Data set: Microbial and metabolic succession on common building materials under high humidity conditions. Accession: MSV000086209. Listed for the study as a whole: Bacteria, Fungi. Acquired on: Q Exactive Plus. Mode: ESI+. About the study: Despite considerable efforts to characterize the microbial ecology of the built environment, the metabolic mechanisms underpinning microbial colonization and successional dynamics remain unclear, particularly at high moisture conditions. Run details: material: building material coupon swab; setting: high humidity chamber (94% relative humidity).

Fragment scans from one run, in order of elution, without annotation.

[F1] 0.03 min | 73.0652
m/z 55.055[29], 58.460[18], 58.837[18], 70.586[23], 73.065[100]

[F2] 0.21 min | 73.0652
m/z 55.055[31], 55.057[6], 56.050[10], 60.359[6], 73.065[100]

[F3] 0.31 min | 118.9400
m/z 55.055[2], 56.943[4], 72.938[19], 73.065[2], 78.998[10], 90.948[12], 91.055[100], 97.008[3], 100.112[4], 102.013[5], 118.943[5]

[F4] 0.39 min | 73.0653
m/z 55.055[35], 56.050[10], 59.188[8], 73.065[100]

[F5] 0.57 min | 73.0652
m/z 52.458[10], 56.050[15], 60.265[14], 67.105[10], 73.065[100]

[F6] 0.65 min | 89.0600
m/z 61.029[15], 72.045[100], 72.082[11], 79.920[6]

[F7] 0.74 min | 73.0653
m/z 53.950[16], 55.055[24], 56.050[19], 59.743[18], 62.237[19], 73.065[100]

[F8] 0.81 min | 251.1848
m/z 59.050[42], 64.982[3], 95.086[3], 98.984[12], 101.060[4], 120.057[13], 149.023[100], 150.027[3], 177.055[4], 194.131[3], 194.941[7]

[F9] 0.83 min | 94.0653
m/z 62.990[2], 67.055[4], 71.030[1], 72.919[1], 94.065[100]

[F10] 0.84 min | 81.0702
m/z 79.055[66], 81.070[100]

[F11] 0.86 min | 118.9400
m/z 56.943[7], 59.050[3], 72.938[25], 78.998[18], 90.948[23], 91.055[100], 100.113[3], 102.014[6], 118.943[8]

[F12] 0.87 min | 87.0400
m/z 59.050[50], 70.066[100], 72.918[11], 72.938[12]

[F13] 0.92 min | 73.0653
m/z 50.638[8], 51.496[7], 55.055[51], 56.050[14], 57.722[6], 59.472[6], 73.065[100]

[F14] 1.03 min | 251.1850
m/z 59.050[16], 84.960[11], 101.060[3], 120.057[6], 149.023[45], 158.928[6], 176.933[29], 177.055[2], 186.922[18], 194.943[19], 204.928[46], 205.075[2], 205.929[6], 214.917[36], 222.939[23], 223.940[2], 232.924[100], 233.924[16]

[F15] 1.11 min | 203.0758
m/z 84.960[10], 85.014[11], 103.024[13], 129.039[13], 131.055[8], 145.017[3], 145.034[4], 147.050[6], 149.066[5], 161.012[3], 163.027[4], 175.045[5], 175.081[82], 176.083[7], 185.029[3], 185.065[3], 193.091[10], 203.076[100]

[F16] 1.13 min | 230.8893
m/z 84.960[15], 131.055[12], 147.050[11], 157.071[7], 159.086[19], 163.028[6], 175.045[28], 175.081[8], 177.097[33], 188.955[11], 189.060[5], 203.076[5], 203.112[100], 204.114[6], 208.954[9], 213.060[7], 213.096[9], 221.124[22]

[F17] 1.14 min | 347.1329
m/z 84.960[13], 158.928[3], 186.922[14], 198.941[8], 204.933[8], 214.917[100], 216.950[23], 218.984[6], 225.043[3], 232.928[89], 234.962[12], 235.008[15], 250.938[19], 251.023[7], 253.019[4], 276.938[3], 307.049[3], 325.059[3]

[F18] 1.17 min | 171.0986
m/z 69.070[5], 71.952[4], 84.012[10], 84.960[58], 88.953[27], 88.991[5], 102.022[12], 102.970[3], 103.024[4], 107.001[4], 111.009[3], 112.006[68], 129.020[6], 130.016[100], 131.019[26], 148.027[6], 149.029[6], 171.099[31]

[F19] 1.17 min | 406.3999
m/z 84.960[7], 185.115[20], 186.923[5], 198.940[7], 214.917[100], 216.950[44], 217.952[6], 218.911[5], 218.948[14], 218.984[13], 232.927[84], 234.960[28], 236.959[13], 248.900[5], 250.939[20], 256.931[6], 274.941[6], 388.922[13]

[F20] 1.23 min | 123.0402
m/z 56.965[4], 68.983[44], 69.983[4], 70.013[3], 79.018[8], 82.014[4], 86.993[100], 87.994[8], 88.023[4], 100.024[4], 105.003[47], 106.004[5]

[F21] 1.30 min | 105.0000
m/z 56.966[2], 58.066[2], 60.081[21], 61.085[2], 68.983[69], 69.983[6], 86.993[100], 87.994[8], 95.049[3], 105.003[38]

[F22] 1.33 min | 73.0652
m/z 55.055[12], 56.050[5], 56.965[100], 60.263[3], 66.958[3], 73.065[36]

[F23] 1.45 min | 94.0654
m/z 58.998[11], 62.024[7], 62.990[4], 67.055[4], 71.030[89], 72.028[7], 77.009[6], 80.035[21], 82.014[16], 94.065[100]

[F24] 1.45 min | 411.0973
m/z 143.019[27], 155.019[13], 167.019[17], 173.029[6], 185.015[3], 185.028[23], 189.024[6], 203.040[4], 227.040[37], 228.040[3], 231.035[16], 245.050[100], 246.052[14], 249.046[5], 263.061[12], 291.056[17], 292.059[4], 305.071[4]

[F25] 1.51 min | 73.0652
m/z 54.430[9], 55.055[22], 55.097[11], 59.746[10], 73.065[100]

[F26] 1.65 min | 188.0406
m/z 67.055[4], 72.938[8], 81.070[2], 90.948[4], 97.969[4], 109.101[6], 113.964[100], 118.943[6], 131.974[10], 141.958[21], 146.035[12], 146.974[4], 147.032[30], 159.969[4], 164.046[5], 165.042[8]

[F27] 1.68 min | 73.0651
m/z 52.957[7], 55.055[11], 63.302[7], 73.065[100]

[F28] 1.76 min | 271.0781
m/z 60.066[4], 89.000[5], 119.029[26], 127.027[6], 130.979[8], 137.039[100], 148.989[25], 154.047[6], 203.221[6], 209.756[6], 252.929[7], 253.068[9]

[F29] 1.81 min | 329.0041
m/z 91.055[25], 98.984[100], 114.092[3], 149.023[11], 253.016[8], 258.064[2], 264.873[2]

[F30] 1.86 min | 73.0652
m/z 55.055[36], 56.050[8], 57.034[8], 60.661[5], 65.056[6], 73.065[100]

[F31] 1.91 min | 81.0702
m/z 63.893[4], 65.076[4], 79.055[82], 81.070[100]

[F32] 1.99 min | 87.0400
m/z 59.050[79], 60.990[8], 70.066[100], 81.046[9]

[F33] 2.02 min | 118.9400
m/z 55.055[2], 57.070[4], 61.029[2], 72.081[3], 72.938[23], 73.065[3], 90.948[12], 91.054[100], 92.058[3], 100.112[5], 101.060[3], 102.013[2], 118.943[4]

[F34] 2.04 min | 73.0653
m/z 55.055[30], 59.930[12], 60.387[13], 73.065[100]

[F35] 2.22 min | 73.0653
m/z 50.639[16], 55.055[39], 73.065[100]

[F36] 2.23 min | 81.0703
m/z 53.039[8], 64.032[6], 79.055[79], 81.070[100]

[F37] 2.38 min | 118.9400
m/z 55.055[2], 56.943[5], 57.070[5], 72.938[21], 78.998[5], 90.948[11], 91.055[100], 97.008[5], 101.060[3], 102.013[5], 118.943[5]

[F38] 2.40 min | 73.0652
m/z 55.055[59], 56.050[18], 73.065[100]

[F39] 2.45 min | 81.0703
m/z 53.039[5], 79.055[78], 81.070[100]

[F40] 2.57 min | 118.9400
m/z 56.943[4], 57.070[2], 72.938[12], 73.065[3], 78.998[11], 90.024[2], 90.948[4], 91.055[100], 91.954[3], 97.008[4], 100.075[3], 100.113[3], 100.862[2], 101.060[4], 102.013[11], 118.943[3]

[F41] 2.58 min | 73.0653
m/z 55.055[32], 56.050[6], 60.916[6], 62.903[7], 67.224[6], 71.148[7], 73.065[100]

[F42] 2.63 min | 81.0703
m/z 53.039[6], 79.055[62], 81.070[100]

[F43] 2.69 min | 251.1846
m/z 57.034[3], 57.071[3], 59.050[36], 72.920[3], 81.070[3], 83.953[3], 98.984[6], 101.060[4], 120.057[15], 149.023[100], 162.101[3], 177.054[4]

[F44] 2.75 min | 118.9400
m/z 55.055[2], 56.943[3], 63.944[2], 72.938[16], 73.065[3], 78.997[5], 79.055[2], 90.948[4], 91.055[100], 92.058[3], 100.112[3], 102.013[5]

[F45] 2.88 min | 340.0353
m/z 124.873[3], 125.015[2], 128.054[3], 140.140[3], 182.004[3], 257.883[3], 268.978[100], 269.979[15], 286.989[11]

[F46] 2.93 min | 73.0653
m/z 51.495[5], 55.055[35], 57.070[8], 59.789[5], 63.838[8], 71.008[5], 73.065[100]

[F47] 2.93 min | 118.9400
m/z 57.070[2], 59.050[3], 72.938[16], 78.998[4], 90.948[13], 91.055[100], 92.058[3], 97.008[5], 100.112[3], 102.013[9], 118.943[3]

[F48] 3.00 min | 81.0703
m/z 53.039[6], 59.074[4], 79.055[66], 81.070[100]

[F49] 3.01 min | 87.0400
m/z 54.916[8], 56.965[16], 59.050[60], 70.066[100]

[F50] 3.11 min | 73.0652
m/z 52.606[6], 52.615[6], 55.055[31], 56.050[7], 60.264[6], 66.696[7], 73.065[100]

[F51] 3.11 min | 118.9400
m/z 56.943[5], 58.066[3], 72.938[15], 78.997[10], 90.948[12], 91.055[100], 100.113[4], 101.060[3], 102.013[12], 118.943[5]

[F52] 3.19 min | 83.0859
m/z 50.640[10], 51.593[9], 55.055[100], 60.265[12], 61.013[11], 63.628[11], 65.868[11], 67.258[10], 68.356[13]

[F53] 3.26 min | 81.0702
m/z 79.055[74], 81.070[100]

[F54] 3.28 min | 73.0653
m/z 50.639[5], 55.055[41], 56.050[12], 60.264[8], 73.065[100]

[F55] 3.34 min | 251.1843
m/z 59.050[34], 72.920[3], 73.065[4], 78.872[2], 81.070[4], 83.929[2], 98.984[5], 101.060[4], 110.846[3], 120.057[20], 148.811[3], 149.023[100], 150.027[3], 162.099[4], 177.055[5], 180.020[3], 194.941[4], 219.033[3]

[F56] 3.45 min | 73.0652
m/z 55.055[23], 55.984[8], 61.447[8], 73.065[100]

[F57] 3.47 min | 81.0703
m/z 57.893[5], 79.055[81], 81.070[100]

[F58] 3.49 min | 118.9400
m/z 56.943[3], 57.070[2], 72.938[18], 73.065[4], 78.998[4], 90.948[15], 91.055[100], 95.916[2], 97.008[4], 100.112[4], 102.013[10], 118.943[5]

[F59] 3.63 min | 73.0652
m/z 55.055[17], 68.393[10], 73.065[100]

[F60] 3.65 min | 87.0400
m/z 56.965[12], 59.050[60], 70.066[100]
